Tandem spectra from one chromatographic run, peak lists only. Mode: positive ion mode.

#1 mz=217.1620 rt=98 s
133.9287 (745), 166.0790 (999), 168.0414 (372), 168.1007 (728), 171.0131 (830), 174.9913 (525), 177.0028 (694), 182.1759 (779), 183.0956 (694), 184.0042 (152), 194.9427 (593), 207.1469 (965), 215.0158 (813)

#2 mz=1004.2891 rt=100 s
492.9912 (444), 631.7615 (355), 655.1357 (433), 695.3808 (433), 707.3854 (422), 761.9910 (377), 767.0529 (355), 772.0540 (377), 775.8571 (433), 875.2718 (422), 896.9270 (344), 906.0920 (377), 907.6860 (400), 910.7159 (488), 943.9954 (999), 945.0046 (311), 946.0494 (377), 959.0137 (400)

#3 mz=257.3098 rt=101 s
112.9303 (672), 121.1001 (896), 127.0487 (689), 145.0545 (999), 145.1264 (706), 163.1456 (654), 166.9829 (912), 191.9454 (930), 195.1734 (603), 201.1791 (568), 202.1907 (534), 212.0731 (896), 215.2026 (413), 216.9781 (672), 219.0347 (517), 239.1488 (534)

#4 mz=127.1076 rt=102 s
108.0343 (919), 110.9786 (999), 115.5399 (979)

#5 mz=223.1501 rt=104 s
99.0859 (218), 118.9093 (223), 125.0937 (223), 128.1433 (229), 128.9736 (235), 141.9580 (999), 164.9729 (300), 171.1093 (235), 172.1207 (294), 174.9885 (247), 176.0087 (329), 182.9602 (317), 182.9649 (229), 183.0121 (235), 189.2367 (317), 201.1395 (306), 205.1925 (223), 208.0355 (253)

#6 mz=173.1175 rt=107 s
95.0514 (803), 109.0626 (839), 114.1070 (910), 114.9268 (999), 115.0292 (339), 116.9300 (803), 125.9811 (714), 132.0127 (624), 142.9817 (268), 153.1054 (803), 153.1276 (606)

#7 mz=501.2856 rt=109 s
137.0555 (867), 205.0443 (603), 238.9949 (320), 275.0795 (697), 299.1757 (641), 303.1192 (641), 324.2405 (716), 345.0596 (961), 355.0443 (565), 413.2498 (810), 440.9718 (603), 441.3103 (528), 442.0003 (999), 443.3023 (584), 445.0259 (641), 481.1774 (659), 499.1599 (754), 499.2266 (716)

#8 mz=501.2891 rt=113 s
132.8851 (562), 184.9417 (812), 217.1010 (484), 284.8039 (437), 299.1479 (703), 335.0567 (609), 343.0404 (484), 355.0515 (531), 355.8544 (578), 365.0571 (484), 372.0938 (906), 383.1253 (999), 403.2426 (624), 409.8707 (484), 411.1608 (718), 462.1588 (437), 464.8663 (843), 483.3532 (578)

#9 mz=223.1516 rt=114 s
97.9646 (999), 111.9996 (698), 122.9596 (520), 134.9460 (657), 141.9579 (629), 165.0649 (493), 168.9116 (178), 172.1154 (219), 176.0165 (821), 180.8648 (151), 182.9582 (383), 187.1593 (260), 190.9926 (507), 200.9729 (643), 207.1409 (424), 221.0735 (424)

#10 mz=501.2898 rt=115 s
137.0554 (721), 225.9470 (606), 240.1497 (688), 299.1824 (458), 305.6707 (786), 325.0972 (622), 343.1068 (688), 349.9557 (491), 355.0141 (622), 364.9469 (508), 402.0688 (999), 408.2730 (671), 411.2456 (671), 426.8953 (622), 441.8704 (688), 443.1638 (688), 456.9675 (475), 483.0952 (508)

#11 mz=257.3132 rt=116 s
123.0765 (275), 130.9994 (402), 135.9836 (494), 139.0309 (459), 141.0631 (322), 143.0292 (436), 159.0891 (230), 159.1293 (92), 177.1694 (540), 187.1729 (999), 194.0517 (631), 195.1037 (471), 201.1817 (471), 210.1012 (563), 214.1382 (505), 219.2083 (138)

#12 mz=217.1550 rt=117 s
129.0707 (122), 130.0990 (69), 143.0744 (84), 144.0802 (999), 144.8651 (83), 145.0835 (74), 150.1064 (83), 158.9210 (73), 159.0640 (84), 165.0879 (78), 167.0573 (73), 171.0948 (73), 181.0977 (73), 183.0443 (74), 183.0961 (129), 186.9306 (69), 191.2264 (74), 215.1965 (73)

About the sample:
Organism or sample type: Homo sapiens
MS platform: maXis
Material: skin swab
Method: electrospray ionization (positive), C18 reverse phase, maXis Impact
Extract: ethanol-water (1:1)
Clinical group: healthy
Dataset: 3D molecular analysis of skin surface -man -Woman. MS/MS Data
